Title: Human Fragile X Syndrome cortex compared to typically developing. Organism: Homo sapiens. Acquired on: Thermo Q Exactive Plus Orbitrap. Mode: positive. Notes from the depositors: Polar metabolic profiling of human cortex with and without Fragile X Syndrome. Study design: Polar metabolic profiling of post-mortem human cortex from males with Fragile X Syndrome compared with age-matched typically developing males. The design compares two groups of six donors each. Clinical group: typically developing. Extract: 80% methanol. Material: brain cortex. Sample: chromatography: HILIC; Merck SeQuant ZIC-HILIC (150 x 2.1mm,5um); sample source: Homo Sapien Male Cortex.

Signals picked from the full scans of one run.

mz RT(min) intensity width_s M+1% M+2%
144.982 0.15 6.1e6 9 4 46
158.096 0.17 5.0e6 10 12 -
130.159 0.20 2.7e6 7 - -
104.107 0.22 3.4e6 10 5 -
123.055 0.27 1.8e6 25 - -
130.159 0.34 2.7e6 9 - -
171.113 0.34 1.5e6 13 - -
171.149 0.44 7.1e6 16 - -
158.096 0.46 3.1e6 23 - -
130.159 0.61 3.8e6 16 - -
144.982 0.63 4.1e6 4 - -
74.097 0.66 3.6e6 15 - -
158.096 0.71 2.8e6 7 - -
144.982 0.73 5.8e6 7 5 45
113.108 0.73 9.4e5 9 - -
103.956 0.73 9.2e5 6 - -
157.079 0.83 1.3e6 38 - -
171.113 0.88 1.6e6 54 - -
155.154 0.90 2.5e6 34 9 -
215.154 0.90 1.8e6 23 15 -
74.097 0.93 5.2e6 10 - -
123.055 0.93 1.8e6 47 - -
113.108 0.93 1.0e6 29 - -
194.084 0.93 9.5e5 9 8 -
74.097 1.02 5.6e6 19 - -
158.096 1.10 6.7e6 9 12 -
171.149 1.12 9.1e6 42 - -
104.107 1.12 4.4e6 6 5 -
157.079 1.12 2.0e6 18 6 5
86.097 1.12 1.1e6 10 6 -
144.982 1.14 6.4e6 10 5 44
130.159 1.27 9.0e6 42 0 1
158.096 1.27 3.7e6 12 - -
74.097 1.34 4.0e6 15 - -
146.980 1.34 1.1e6 12 - -
836.543 1.41 2.8e6 9 55 20
627.534 1.41 2.3e6 9 44 11
790.559 1.44 3.0e6 12 46 15
760.585 1.53 1.7e6 17 48 15
171.149 1.56 4.4e6 12 - -
731.606 1.56 1.8e6 32 45 11
524.371 1.58 1.3e6 33 31 6
657.235 1.63 8.7e6 12 28 7
366.139 1.70 1.1e7 25 14 3
526.314 1.70 1.1e6 29 29 -
522.355 1.73 2.6e6 30 - -
933.508 1.73 2.0e6 23 108 -
583.324 1.73 1.6e6 30 33 7
919.492 1.73 1.3e6 13 85 -
258.243 1.73 1.2e6 23 19 -
524.298 1.73 1.1e6 24 24 16
246.152 1.73 9.2e5 11 13 -
496.340 1.80 1.2e7 26 27 5
518.170 1.80 5.1e6 13 26 4
535.197 1.80 3.6e6 13 27 6
163.112 1.80 3.3e6 6 - -
143.082 1.80 1.7e6 14 7 -
255.159 1.82 4.4e6 10 16 -
272.185 1.82 1.2e6 10 17 -
195.138 1.82 1.0e6 13 13 -
107.049 1.87 1.1e6 16 - -
233.117 1.87 1.0e6 10 15 -
251.128 1.87 9.9e5 11 16 -
163.112 1.89 5.5e6 10 13 -
204.105 1.89 2.4e6 7 11 -
135.080 1.89 1.1e6 17 10 -
111.081 1.89 1.1e6 17 - -
290.269 1.92 6.6e6 17 18 -
123.081 1.92 6.1e6 11 10 -
97.065 1.92 2.6e6 13 7 -
144.982 1.92 2.2e6 9 - -
169.086 1.92 1.6e6 11 10 -
115.076 1.92 1.4e6 13 8 -
95.086 1.92 1.1e6 16 - -
121.101 1.92 1.1e6 14 11 -
99.044 1.92 1.1e6 11 - -
101.060 1.92 1.0e6 13 - -
146.980 1.92 9.3e5 9 - -
432.280 1.94 2.0e6 11 20 -
226.180 1.96 4.1e6 7 13 -
388.254 1.96 4.1e6 10 20 -
244.191 1.96 1.3e6 9 - -
183.102 1.96 1.2e6 11 - -
279.170 1.99 2.8e6 9 17 -
245.186 2.01 1.2e7 9 12 -
344.228 2.01 7.3e6 7 15 3
327.201 2.01 2.7e6 7 14 -
534.312 2.01 2.3e6 7 24 5
156.138 2.01 1.2e6 13 9 -
307.201 2.01 9.8e5 7 20 -
657.235 2.04 8.6e6 7 28 7
283.175 2.04 7.0e6 6 13 2
490.286 2.04 5.2e6 7 24 4
300.202 2.04 5.1e6 7 11 7
274.092 2.04 4.6e6 10 13 -
265.155 2.04 2.9e6 7 14 -
292.103 2.04 2.0e6 10 14 -
263.143 2.04 1.3e6 7 13 -
231.170 2.06 2.5e7 7 12 -
402.233 2.06 1.6e7 6 17 2
358.207 2.06 1.3e7 7 14 3
446.259 2.06 1.0e7 6 21 3
239.149 2.06 8.5e6 7 9 -
341.180 2.06 2.7e6 6 16 -
275.142 2.06 2.7e6 6 16 -
238.107 2.06 2.4e6 6 18 -
120.081 2.06 1.9e6 9 7 -
158.118 2.06 1.8e6 14 - -
216.069 2.06 1.7e6 7 9 -
86.097 2.06 1.5e6 11 - -
385.207 2.06 1.3e6 4 - -
138.055 2.06 1.3e6 9 - -
220.097 2.06 1.3e6 9 - -
639.190 2.06 1.1e6 7 30 -
216.159 2.06 1.1e6 6 - -
176.074 2.06 9.4e5 9 - -
218.085 2.06 9.4e5 6 - -
314.181 2.08 3.2e6 10 12 4
304.056 2.08 1.9e6 10 10 -
204.123 2.08 1.7e6 11 - -
186.112 2.08 1.6e6 32 - -
116.071 2.08 1.2e6 14 - -
536.181 2.08 1.0e6 7 21 -
249.127 2.08 9.8e5 20 13 -
297.154 2.11 2.1e6 10 14 8
126.092 2.11 9.9e5 22 9 -
185.128 2.16 4.5e6 20 10 -
212.095 2.23 1.4e7 53 - -
217.155 2.23 2.7e6 55 12 -
195.123 2.23 2.4e6 23 9 -
118.086 2.25 5.9e6 23 - -
171.149 2.25 5.8e6 17 - -
74.097 2.25 5.3e6 30 - -
158.096 2.25 2.3e6 16 - -
114.092 2.33 7.3e6 17 7 -
162.058 2.33 1.7e6 30 7 5
266.121 2.35 2.6e6 59 9 -
100.076 2.42 8.2e6 7 - -
144.066 2.42 3.4e6 10 - -
265.118 2.45 1.8e7 59 - -
130.050 2.45 2.6e6 33 7 -
110.060 2.47 1.0e6 19 - -
253.128 2.47 9.8e5 77 - -
83.061 2.47 9.4e5 19 - -
152.071 2.49 1.9e7 17 9 -
171.149 2.49 5.2e6 19 - -
144.982 2.49 2.7e6 6 5 47
144.066 2.52 3.8e6 26 7 -
192.069 2.52 3.5e6 51 - -
104.107 2.52 1.6e6 17 - -
100.076 2.54 1.3e7 7 - -
158.096 2.54 8.1e6 7 12 -
155.154 2.54 2.4e6 20 - -
215.154 2.54 2.2e6 13 - -
185.111 2.54 9.1e5 13 - -
143.082 2.61 1.8e6 9 - -
100.076 2.64 1.5e7 10 5 -
151.096 2.64 1.3e6 29 - -
174.058 2.64 9.7e5 53 - -
162.058 2.69 1.3e6 13 - -
286.143 2.76 9.8e5 27 22 -
130.050 2.81 2.3e6 29 - -
143.081 2.83 3.3e6 17 7 -
144.982 2.83 2.0e6 6 - -
123.055 2.86 2.0e8 7 - -
153.066 2.88 2.5e6 9 - -
171.149 2.90 6.3e6 27 - -
88.076 2.93 3.3e6 30 - -
146.980 2.93 2.8e6 6 - -
148.043 2.98 1.8e6 16 - -
136.039 3.00 1.5e6 14 9 -
123.055 3.02 3.3e8 14 7 -
74.097 3.02 7.8e6 6 5 -
144.982 3.02 4.9e6 6 - -
88.076 3.02 3.4e6 72 - -
146.980 3.02 2.1e6 6 - -
111.092 3.02 9.3e5 20 - -
158.096 3.05 3.6e6 7 14 -
124.052 3.05 2.6e6 10 6 -
157.079 3.05 2.5e6 6 - -
80.050 3.05 2.2e6 20 7 -
113.108 3.05 1.5e6 59 - -
215.154 3.05 1.3e6 6 - -
144.065 3.07 2.8e6 13 - -
246.170 3.07 1.0e6 46 - -
153.066 3.09 1.0e7 10 - -
172.097 3.12 1.0e6 48 - -
146.980 3.14 1.1e6 6 - -
153.066 3.21 1.3e7 13 8 -
113.108 3.21 1.5e6 7 - -
116.071 3.24 4.1e6 9 - -
148.043 3.24 3.9e6 14 6 -
250.093 3.24 1.1e6 20 10 -
104.071 3.26 1.4e6 74 - -
203.139 3.29 6.0e6 79 10 -
223.108 3.29 1.2e6 71 14 -
116.071 3.34 5.7e6 14 6 -
144.982 3.34 3.2e6 9 - -
146.980 3.34 1.4e6 9 - -
150.058 3.34 1.3e6 72 - -
232.027 3.36 1.1e6 16 9 -
142.086 3.38 1.2e6 12 - -
151.061 3.46 1.3e6 10 - -
128.082 3.50 1.7e6 25 6 -
170.081 3.58 3.5e6 9 - -
113.108 3.58 1.8e6 36 - -
171.149 3.60 8.7e6 56 9 -
74.097 3.60 6.5e6 29 - -
158.096 3.60 6.5e6 7 12 -
144.982 3.60 6.5e6 6 4 47
233.149 3.60 5.2e6 56 - -
155.154 3.60 3.6e6 6 10 -
104.107 3.60 3.3e6 6 6 -
86.097 3.60 2.6e6 33 - -
215.154 3.60 2.6e6 6 14 -
142.086 3.60 2.3e6 23 - -
199.180 3.60 2.2e6 59 11 -
111.092 3.60 2.0e6 6 6 -
139.123 3.60 1.4e6 30 - -
185.111 3.60 1.0e6 6 - -
170.081 3.72 4.9e6 14 8 -
215.154 3.75 2.5e6 17 15 -
104.107 3.75 2.5e6 16 - -
104.071 3.75 1.0e6 42 - -
151.061 3.77 1.7e6 30 7 -
232.154 3.79 7.4e6 49 11 -
157.079 3.82 2.1e6 20 7 5
139.123 3.82 9.9e5 6 - -
229.155 3.84 1.1e7 79 12 -
271.074 3.84 3.5e6 39 12 -
247.144 3.87 2.3e6 26 14 -
86.097 3.91 2.7e6 16 7 -
116.071 3.99 5.1e6 13 - -
269.161 3.99 3.9e6 52 13 -
213.098 4.01 1.0e6 84 - -
150.112 4.03 2.5e6 30 6 -
189.123 4.06 1.1e7 42 10 -
137.046 4.06 2.5e6 10 - -
88.022 4.08 6.4e6 10 - -
144.982 4.08 3.0e6 6 - -
146.980 4.08 1.2e6 7 - -
268.104 4.11 9.3e6 26 11 1
72.081 4.16 9.3e5 9 - -
257.113 4.18 3.6e7 23 12 1
220.118 4.18 2.3e7 40 10 1
88.022 4.18 8.9e6 6 - -
118.086 4.18 6.7e6 128 - -
137.046 4.18 3.3e6 7 6 -
123.055 4.18 2.2e6 12 - -
251.077 4.18 1.6e6 20 11 -
261.163 4.18 9.1e5 39 - -
178.123 4.20 1.2e7 69 12 -
219.134 4.20 7.1e6 37 10 1
171.149 4.20 5.4e6 9 - -
74.097 4.20 4.4e6 13 - -
88.076 4.20 2.9e6 12 - -
136.062 4.20 2.8e6 12 - -
155.154 4.20 2.3e6 10 - -
113.108 4.20 2.1e6 81 - -
215.154 4.20 1.5e6 12 - -
242.100 4.23 1.0e6 33 10 -
260.160 4.28 6.9e6 40 - -
176.038 4.28 9.6e5 29 - -
88.022 4.30 1.3e7 7 4 5
191.048 4.30 5.6e6 32 7 5
86.060 4.32 1.0e6 10 - -
72.081 4.32 9.4e5 9 - -
134.027 4.35 3.4e7 24 4 4
136.062 4.35 7.0e6 9 - -
271.092 4.35 1.7e6 23 15 -
202.107 4.35 1.1e6 39 - -
247.111 4.35 1.0e6 35 15 8
88.022 4.37 1.3e7 12 4 5
120.081 4.40 1.4e7 9 9 -
166.086 4.40 1.3e7 7 - -
215.139 4.40 5.4e6 30 10 -
114.062 4.40 1.2e6 7 - -
136.062 4.42 7.6e6 10 6 -
88.076 4.44 2.3e6 34 - -
218.139 4.49 3.6e6 37 11 2
86.060 4.49 1.6e6 17 5 -
144.982 4.51 4.0e6 6 - -
171.149 4.51 3.9e6 11 - -
158.096 4.51 3.7e6 6 11 -
157.079 4.51 2.6e6 6 - -
146.980 4.51 1.8e6 11 - -
155.154 4.51 1.8e6 10 - -
139.123 4.51 1.4e6 87 - -
74.097 4.54 2.9e6 17 - -
215.154 4.54 1.3e6 6 14 -
86.097 4.54 1.3e6 7 - -
104.107 4.54 1.2e6 6 - -
185.111 4.54 1.1e6 6 - -
115.063 4.59 4.8e6 10 4 -
118.065 4.59 1.1e6 11 - -
114.063 4.61 2.9e6 23 5 7
136.048 4.61 9.3e5 20 - -
114.066 4.66 4.5e8 19 0 -
115.070 4.66 2.1e7 24 2 -
227.125 4.66 2.1e7 17 9 -
171.149 4.66 3.4e6 6 - -
289.047 4.66 2.1e6 11 - -
291.045 4.66 1.1e6 10 - -
120.081 4.68 9.0e7 9 0 -
166.086 4.68 7.1e7 9 10 -
103.055 4.68 6.8e6 9 - -
115.063 4.68 5.0e6 20 - -
241.154 4.71 2.3e6 37 14 -
149.060 4.75 1.8e6 9 - -
103.055 4.78 1.3e7 6 - -
113.035 4.80 1.6e6 11 - -
120.076 4.80 1.1e6 16 - -
166.086 4.83 1.8e8 16 10 -
120.081 4.85 1.9e8 16 9 -
118.065 4.85 4.6e6 17 10 10
131.049 4.85 2.8e6 14 9 -
149.060 4.85 2.3e6 9 16 -
132.102 4.85 2.3e6 6 - -
107.049 4.85 1.4e6 17 10 -
234.077 4.85 1.2e6 19 9 -
268.127 4.85 9.3e5 23 - -
171.149 4.87 3.6e6 14 - -
91.055 4.87 1.7e6 20 12 -
72.081 4.87 1.6e6 24 - -
157.079 4.87 1.5e6 13 - -
104.058 4.87 1.3e6 17 - -
255.145 4.90 5.5e6 30 14 -
125.071 4.90 1.2e6 14 - -
166.080 4.90 1.1e6 16 - -
138.043 4.92 2.7e6 6 - -
113.035 4.92 2.6e6 11 - -
144.982 4.92 1.6e6 7 - -
138.049 4.94 1.3e7 7 - -
175.108 4.94 7.9e6 26 8 -
302.124 4.94 5.6e6 11 16 -
246.145 4.94 4.6e6 41 11 -
213.098 4.94 9.5e5 30 16 -
118.086 4.97 6.3e6 20 - -
88.076 4.97 2.6e6 14 - -
86.061 4.97 2.1e6 27 5 -
141.066 4.99 1.9e6 31 - -
311.146 4.99 9.6e5 23 16 -
137.039 5.02 2.4e6 23 - -
74.097 5.02 2.3e6 28 - -
86.097 5.04 1.5e7 9 - -
121.084 5.04 4.0e6 7 - -
205.118 5.04 2.2e6 40 - -
171.149 5.06 3.5e6 9 - -
119.035 5.06 2.2e6 23 - -
137.038 5.09 1.0e6 24 - -
137.040 5.11 4.2e6 18 - -
182.104 5.11 1.6e6 17 - -
137.030 5.11 1.2e6 13 - -
137.058 5.11 1.1e6 9 - -
137.036 5.11 9.8e5 18 - -
137.060 5.11 9.1e5 10 - -
138.043 5.13 8.4e6 17 6 -
215.154 5.13 3.3e6 8 - -
155.154 5.13 2.6e6 6 - -
157.079 5.13 2.1e6 7 - -
185.111 5.13 1.3e6 7 - -
137.046 5.16 5.4e8 20 6 -
86.097 5.16 4.2e7 10 - -
273.084 5.16 2.0e6 21 11 -
110.035 5.16 1.7e6 20 - -
171.113 5.16 1.4e6 18 - -
133.105 5.18 5.7e6 10 - -
262.165 5.18 2.1e6 31 - -
268.140 5.21 9.9e6 23 10 3
175.002 5.21 3.4e6 31 - -
372.186 5.21 1.0e6 17 - -
295.066 5.23 6.6e6 25 12 -
120.081 5.25 2.9e6 6 - -
88.076 5.25 2.2e6 17 - -
144.102 5.25 1.5e6 14 - -
86.097 5.28 5.6e7 8 7 -
159.028 5.28 2.7e7 27 5 -
155.154 5.30 1.6e6 6 - -
215.154 5.30 1.1e6 7 - -
132.102 5.32 1.3e8 21 7 -
86.097 5.35 6.3e7 24 6 -
144.102 5.37 1.9e6 7 10 -
119.090 5.37 1.6e6 7 - -
76.076 5.39 7.1e6 13 - -
88.076 5.39 1.5e6 11 - -
151.144 5.44 1.7e6 13 - -
162.076 5.46 9.1e5 25 - -
204.123 5.51 5.1e7 27 10 1
133.106 5.53 3.7e6 6 - -
227.114 5.53 2.1e6 50 - -
133.032 5.53 1.8e6 7 - -
427.108 5.53 1.2e6 17 - -
241.079 5.53 1.2e6 31 - -
186.112 5.56 2.0e6 23 12 -
76.076 5.58 1.1e7 18 4 -
74.097 5.58 2.6e6 6 - -
157.079 5.58 2.2e6 6 6 6
151.144 5.58 2.1e6 8 8 -
111.092 5.58 1.4e6 44 - -
156.042 5.58 1.0e6 6 - -
